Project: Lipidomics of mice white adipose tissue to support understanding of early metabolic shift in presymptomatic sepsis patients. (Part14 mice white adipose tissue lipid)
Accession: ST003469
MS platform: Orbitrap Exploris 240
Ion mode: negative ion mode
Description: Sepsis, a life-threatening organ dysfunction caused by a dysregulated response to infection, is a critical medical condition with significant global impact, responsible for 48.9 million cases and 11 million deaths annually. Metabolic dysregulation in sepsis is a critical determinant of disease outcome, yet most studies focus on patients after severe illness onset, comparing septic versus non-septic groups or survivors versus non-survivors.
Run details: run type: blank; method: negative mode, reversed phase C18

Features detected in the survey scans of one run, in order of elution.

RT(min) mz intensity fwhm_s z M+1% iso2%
1.14 242.887 2.8e4 21 - - -
1.14 680.758 2.5e4 9 - - -
1.15 253.960 2.4e4 7 - - -
1.15 291.200 2.2e4 16 - - -
1.16 508.816 4.1e4 3 - - -
1.17 313.054 5.0e4 124 - - -
1.17 381.232 2.2e4 5 - - -
1.19 551.051 4.4e4 3 - - -
1.19 706.757 2.6e4 8 - - -
1.20 520.832 4.4e4 78 - - -
1.21 590.044 5.1e4 3 1 31 -
1.21 580.015 3.5e4 6 - - -
1.21 561.091 3.1e4 3 - - -
1.21 582.012 2.9e4 3 - - -
1.21 456.132 2.9e4 19 - - -
1.21 505.137 2.2e4 8 - - -
1.22 212.946 3.5e4 19 - - -
1.22 492.831 2.7e4 13 - - -
1.23 276.896 2.9e4 33 - - -
1.23 663.976 2.2e4 3 - - -
1.24 280.941 3.3e4 34 - - -
1.24 207.919 3.0e4 9 - - -
1.24 453.842 2.2e4 8 - - -
1.26 638.767 3.0e4 10 - - -
1.28 278.908 3.0e4 92 - - -
1.28 306.909 2.6e4 23 - - -
1.29 580.802 2.2e4 17 - - -
1.33 299.259 3.1e4 7 - - -
1.33 318.852 2.9e4 25 - - -
1.33 511.962 2.3e4 6 - - -
1.34 532.020 2.9e4 7 - - -
1.35 284.950 2.6e4 51 - - -
1.37 385.892 2.5e4 7 - - -
1.37 389.892 2.5e4 8 - - -
1.39 638.773 3.3e4 10 - - -
1.40 571.929 5.3e4 5 - - -
1.40 573.926 4.9e4 3 - - -
1.40 394.891 3.9e4 5 - - -
1.40 379.936 2.5e4 11 - - -
1.41 513.368 5.2e4 5 - - -
1.41 621.092 4.9e4 3 - - -
1.41 319.889 4.7e4 7 - - -
1.41 771.335 4.3e4 4 - - -
1.41 625.353 3.4e4 3 - - -
1.41 495.843 3.0e4 5 - - -
1.41 506.132 2.8e4 31 - - -
1.42 201.071 5.2e4 4 - - -
1.42 608.987 5.1e4 3 - - -
1.42 583.985 4.9e4 3 - - -
1.42 619.015 4.7e4 3 - - -
1.42 674.025 4.7e4 3 - - -
1.42 647.990 4.0e4 4 - - -
1.42 273.918 3.1e4 31 - - -
1.42 666.060 2.6e4 17 - - -
1.42 681.757 2.5e4 9 - - -
1.42 324.942 2.5e4 31 - - -
1.43 656.024 3.0e4 4 - - -
1.43 513.169 2.9e4 38 - - -
1.43 361.889 2.9e4 43 - - -
1.43 634.761 2.8e4 34 - - -
1.43 592.777 2.3e4 11 - - -
1.44 342.051 5.0e4 73 - - -
1.44 465.247 3.7e4 8 - - -
1.44 645.072 2.6e4 4 - - -
1.44 391.872 2.4e4 25 - - -
1.44 306.919 2.2e4 11 - - -
1.45 326.755 3.5e4 20 - - -
1.45 307.897 3.2e4 70 - - -
1.45 336.931 2.8e4 37 - - -
1.47 293.884 3.2e4 27 - - -
1.47 496.103 2.2e4 4 - - -
1.48 273.881 2.7e4 8 - - -
1.48 507.801 2.3e4 6 - - -
1.48 493.112 2.3e4 5 - - -
1.50 250.847 3.4e4 18 - - -
1.50 326.904 2.7e4 25 - - -
1.52 203.978 4.9e4 93 - - -
1.52 660.764 2.3e4 9 - - -
1.52 703.747 2.2e4 3 - - -
1.54 267.848 3.7e4 51 - - -
1.54 440.829 2.6e4 14 - - -
1.54 405.863 2.3e4 28 - - -
1.56 248.961 2.8e4 9 - - -
1.56 278.828 2.6e4 34 - - -
1.56 258.959 2.3e4 15 - - -
1.57 248.849 4.5e4 6 - - -
1.57 671.268 3.2e4 3 - - -
1.57 446.905 2.9e4 21 - - -
1.57 238.875 2.7e4 7 - - -
1.57 427.858 2.7e4 9 - - -
1.57 318.023 2.6e4 11 - - -
1.57 309.895 2.3e4 5 - - -
1.57 203.060 2.2e4 15 - - -
1.58 698.287 5.3e4 3 - - -
1.58 711.050 2.5e4 6 - - -
1.59 250.145 2.9e4 30 - - -
1.59 212.954 2.4e4 15 - - -
1.60 246.965 4.1e4 74 - - -
1.60 410.899 2.7e4 21 - - -
1.61 212.929 3.2e4 59 - - -
1.62 359.871 2.6e4 36 - - -
1.62 309.858 2.4e4 9 - - -
1.62 379.936 2.4e4 13 - - -
1.62 650.790 2.3e4 20 - - -
1.64 638.772 2.8e4 6 - - -
1.64 567.772 2.4e4 13 - - -
1.65 592.778 2.3e4 7 - - -
1.65 612.770 2.2e4 17 - - -
1.66 216.781 3.0e4 26 - - -
1.66 259.765 2.4e4 9 - - -
1.68 768.791 4.1e4 5 - - -
1.68 206.985 2.6e4 8 - - -
1.69 271.228 2.9e4 3 - - -
1.71 252.917 2.2e4 9 - - -
1.72 655.977 3.4e4 5 - - -
1.75 638.765 3.0e4 11 - - -
1.75 680.757 2.9e4 7 - - -
1.75 344.884 2.2e4 17 - - -
1.77 248.960 3.1e4 20 - - -
1.77 309.174 2.8e4 19 - - -
1.77 304.870 2.5e4 3 - - -
1.79 666.060 2.7e4 15 - - -
1.80 491.998 3.7e4 3 - - -
1.81 306.909 2.5e4 18 - - -
1.83 687.774 3.6e4 107 - - -
1.83 201.822 2.5e4 44 - - -
1.83 337.876 2.4e4 4 - - -
1.85 213.873 2.6e4 26 - - -
1.86 276.896 2.8e4 27 - - -
1.87 225.798 3.3e4 19 - - -
1.87 324.942 2.8e4 16 - - -
1.88 592.837 2.7e4 14 - - -
1.88 521.846 2.3e4 11 - - -
1.90 238.858 2.2e4 12 - - -
1.93 505.137 3.0e4 38 - - -
1.93 299.905 2.2e4 30 - - -
1.94 420.068 2.5e4 29 - - -
1.95 281.950 2.7e4 27 - - -
1.96 277.821 2.3e4 11 - - -
1.97 706.757 2.6e4 24 - - -
1.97 634.761 2.2e4 8 - - -
1.98 232.915 3.2e4 64 - - -
1.98 389.891 2.3e4 18 - - -
1.98 344.884 2.2e4 5 - - -
1.99 211.949 4.1e4 28 - - -
1.99 257.914 2.8e4 5 - - -
1.99 560.819 2.7e4 36 - - -
1.99 602.793 2.2e4 10 - - -
2.00 720.011 5.1e4 4 - - -
2.00 685.003 3.0e4 3 - - -
2.00 655.977 2.9e4 5 - - -
2.00 221.850 2.3e4 30 - - -
2.01 668.033 4.0e4 3 - - -
2.01 683.005 3.7e4 5 - - -
2.01 695.110 3.6e4 3 - - -
2.01 658.005 3.1e4 4 - - -
2.01 280.941 2.6e4 18 - - -
2.01 680.757 2.2e4 22 - - -
2.03 224.804 2.5e4 58 - - -
2.03 755.760 2.3e4 6 - - -
2.03 213.872 2.2e4 21 - - -
2.04 635.760 4.1e4 51 - - -
2.05 460.876 2.5e4 4 - - -
2.06 638.765 2.8e4 15 - - -
2.06 498.848 2.3e4 24 - - -
2.06 712.771 2.3e4 8 - - -
2.06 306.909 2.2e4 14 - - -
2.07 603.810 3.0e4 38 - - -
2.08 541.839 2.6e4 11 - - -
2.09 279.857 3.8e4 36 - - -
2.10 371.840 2.5e4 3 - - -
2.11 344.885 2.2e4 14 - - -
2.13 644.786 3.1e4 11 - - -
2.13 318.852 2.4e4 41 - - -
2.14 446.846 3.8e4 12 - - -
2.14 564.829 3.7e4 37 - - -
2.14 281.854 2.5e4 16 - - -
2.14 722.795 2.4e4 9 - - -
2.15 607.329 2.4e4 9 - - -
2.15 440.829 2.2e4 9 - - -
2.16 410.898 3.2e4 12 - - -
2.16 466.161 2.8e4 21 - - -
2.16 331.979 2.6e4 30 - - -
2.16 299.919 2.4e4 12 - - -
2.17 458.129 3.5e4 10 - - -
2.17 320.849 2.3e4 13 - - -
2.17 515.114 2.2e4 5 - - -
2.18 625.804 2.8e4 16 - - -
2.18 313.856 2.7e4 33 - - -
2.18 650.792 2.6e4 13 - - -
2.18 275.879 2.4e4 30 - - -
2.19 453.859 2.2e4 14 - - -
2.20 648.790 3.3e4 22 - - -
2.22 284.950 2.4e4 5 - - -
2.23 308.936 2.9e4 5 - - -
2.25 716.778 3.3e4 62 - - -
2.25 297.004 2.3e4 5 - - -
2.26 306.919 2.3e4 12 - - -
2.27 508.801 2.7e4 18 - - -
2.27 523.171 2.4e4 3 - - -
